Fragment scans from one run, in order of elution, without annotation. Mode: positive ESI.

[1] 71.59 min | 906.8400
strong (>30%): 604.7399 605.7323 606.7010 607.6683 889.9927
medium (5-30%): 550.6572 577.6993 578.6797 579.6896 603.7004 632.7277 633.7087 634.7213 635.7078 660.7544 661.7292 889.1211
weak (<5%): 551.6403

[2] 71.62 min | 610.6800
strong (>30%): 591.9584
medium (5-30%): 593.0170

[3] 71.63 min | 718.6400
strong (>30%): 369.3926 370.3963 371.3920 701.7546
medium (5-30%): 351.2860 577.6532 699.8469 700.8121

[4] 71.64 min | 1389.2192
strong (>30%): 605.6747 754.8374 762.8793 764.9421 765.9448 766.8369 780.9874 783.8749 784.9017 1273.3254 1324.1870 1329.4346 1354.0114 1370.9911 1371.6433
medium (5-30%): 465.3715 690.1262 761.1147 782.8994 797.8811 808.5447 978.9806 1012.0513 1031.1616 1301.2426 1317.3540 1372.6166 1373.8258

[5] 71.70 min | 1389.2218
strong (>30%): 1373.5505
medium (5-30%): 607.6501 756.6180 764.9661 766.8868 780.9226 781.8673 783.1069 784.0312 786.0397 858.9229 1061.4413 1081.1099 1245.4149 1295.5352 1318.9873 1329.4869 1331.5344 1332.4736 1343.5959 1352.4904 1355.5782 1356.4816 1359.3647 1372.4888 1374.4725 1376.2317 1380.1705

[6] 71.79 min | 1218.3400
strong (>30%): 608.8840 609.8292 610.7761

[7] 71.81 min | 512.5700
strong (>30%): 357.3923 358.3955
medium (5-30%): 356.3885

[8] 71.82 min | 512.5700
strong (>30%): 358.3933
medium (5-30%): 358.9963

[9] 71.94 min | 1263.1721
strong (>30%): 638.6219 652.7093 1245.4088
medium (5-30%): 476.4774 624.7571 626.6798 627.5791 636.6438 658.7802 678.7628 680.6915 860.7374 951.1295 1009.0747 1012.0387 1107.7301 1122.0364 1175.5529 1203.5344 1204.3762 1205.2382 1227.4524 1233.0110 1234.1005 1243.4908 1244.4060 1246.3303 1254.7817

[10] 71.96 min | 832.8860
strong (>30%): 798.0021
medium (5-30%): 355.1501 759.0011 779.9542 797.0802 814.9496 815.9225

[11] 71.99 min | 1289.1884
strong (>30%): 680.7057 681.7410 1272.5251
medium (5-30%): 432.3093 543.4594 639.9368 652.7106 653.7604 666.8312 713.7865 725.5726 727.8176 908.2708 936.0383 948.2233 1017.3003 1091.0157 1133.2729 1158.2113 1178.3573 1202.4211 1227.6158 1230.2577 1232.5697 1233.4030 1244.3397 1254.5061 1260.0670

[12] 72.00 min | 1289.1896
strong (>30%): 638.6816 652.7208 680.7460 725.5601 1090.0837 1229.3688 1271.5448 1272.3730
medium (5-30%): 487.3560 543.3925 605.8068 628.7386 653.7982 666.6713 681.7839 683.7170 684.9541 686.7976 709.1311 906.8779 907.8672 934.8174 1023.0516 1025.3951 1103.4391 1231.5399 1259.3284 1270.7361

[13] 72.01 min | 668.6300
strong (>30%): 93.0256 98.0541 113.0450 127.9735 135.1165 158.1725 283.2636 286.9167 311.2956 367.8150 371.1751 403.8928 477.0233 529.3259 622.6255

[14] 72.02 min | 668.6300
strong (>30%): 369.3767 370.3598 371.3617 650.6340 651.6583
medium (5-30%): 283.3159 311.3571 578.8284 592.4958 594.6967 608.5453 610.5993 611.6146 612.5684 632.5750 649.9757
weak (<5%): 622.6927 633.6831

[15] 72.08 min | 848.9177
strong (>30%): 575.6722 577.7389 814.0957 830.9739 832.0021
medium (5-30%): 549.6757 551.7250 603.6522 796.1295 803.1558 812.9757 816.9238
weak (<5%): 521.7662 547.6636

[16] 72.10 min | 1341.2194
strong (>30%): 706.8341 734.9139 737.7751 739.7794 762.9813 781.9086 1324.4883
medium (5-30%): 611.8046 653.8312 708.9152 713.7964 733.8951 735.9033 736.6891 738.6771 753.9294 764.8108 765.7178 1222.3268 1237.2507 1256.3612 1268.6696 1279.3280 1282.4324 1283.5388 1284.3091 1306.5099 1325.4731

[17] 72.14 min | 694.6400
strong (>30%): 327.2304 338.3791 356.3887 357.3938
medium (5-30%): 116.9489 163.1537 187.8224 189.1656 231.9715 267.1747 282.3137 282.7775 299.1393 429.2408 517.2952 566.6291 590.6489

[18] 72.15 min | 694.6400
strong (>30%): 369.4297 370.4328 371.4037 677.8633
medium (5-30%): 327.3183 357.4395 676.7852
weak (<5%): 675.9241

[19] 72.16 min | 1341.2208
strong (>30%): 616.9474 680.7972 706.7460 734.7209 764.8990 765.8417 766.9592 1000.1658 1281.4265 1323.5001 1324.4364
medium (5-30%): 305.1709 457.4252 612.8616 704.7459 709.8713 712.8145 716.6262 736.8694 750.7404 811.0286 909.9670 1075.2439 1157.7556 1166.0455 1241.1945 1266.9712 1297.0684

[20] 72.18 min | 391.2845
strong (>30%): 148.9875 279.1396
medium (5-30%): 71.0848 113.0843 166.9725 261.0306 373.3134

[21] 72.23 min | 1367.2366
strong (>30%): 762.7491 764.8655 1307.4843 1349.5380
medium (5-30%): 679.7577 695.7811 738.7062 739.8801 740.8683 765.9460 768.1106 771.7727 791.1060 792.7869 1057.1095 1235.5364 1246.9646 1286.4713 1293.3578 1295.6670 1305.4191 1309.6779 1319.4379 1331.3680 1335.4794 1337.4342 1348.0840 1350.3669

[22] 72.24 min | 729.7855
strong (>30%): 711.9080
medium (5-30%): 337.2822 365.4136 379.4427 393.4690 407.4840 421.4694 435.5175 449.5439 463.5638 477.5768 491.5950 519.7510 533.6344 547.6954 561.7274 575.7563 589.7262 603.7849 617.8677 631.8384 645.7966 659.8403 671.7268 673.8810 702.9235 710.9355 712.8485

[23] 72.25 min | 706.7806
strong (>30%): 356.3933 688.7610 689.8159
medium (5-30%): 338.4129 352.3896 552.6750
weak (<5%): 184.0943 357.3974

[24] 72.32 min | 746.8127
strong (>30%): 605.6213 728.8376 729.8463
medium (5-30%): 184.0236 340.4025 370.4460 547.4747 686.7673 710.7417 711.8782
weak (<5%): 284.2957 715.9404

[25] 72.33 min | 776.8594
strong (>30%): 759.8033
medium (5-30%): 758.3075

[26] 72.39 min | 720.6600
strong (>30%): 369.4313 370.3994 371.3763 703.8176
medium (5-30%): 184.0880 351.2680 352.3881 353.3101 660.6735 701.8179 702.7849
weak (<5%): 590.6921 608.7477 662.7202 684.7205

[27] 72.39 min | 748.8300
strong (>30%): 184.0733 300.3264 748.8304
medium (5-30%): 244.2634 268.3006 272.2949 282.3151 296.3318 356.3890 730.8154
weak (<5%): 95.0858 123.1174 328.3597

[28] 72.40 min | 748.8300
strong (>30%): 381.3125 731.0057 731.8953
medium (5-30%): 184.1172 356.4392 364.2964 730.2155
weak (<5%): 272.3146 713.9978

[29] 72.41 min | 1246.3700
strong (>30%): 608.6707 609.6744 610.6782 636.7020 637.7060 638.7089
weak (<5%): 352.3936

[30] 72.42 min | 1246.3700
strong (>30%): 608.8350 609.8040 610.7766 636.8646 637.8264 638.7802

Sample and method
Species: Homo sapiens
Instrument: LTQ Orbitrap Velos
Material: primary lung fibroblasts
Method: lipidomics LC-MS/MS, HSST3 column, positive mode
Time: 24 h
Treatment: icMERS-CoV infection
Data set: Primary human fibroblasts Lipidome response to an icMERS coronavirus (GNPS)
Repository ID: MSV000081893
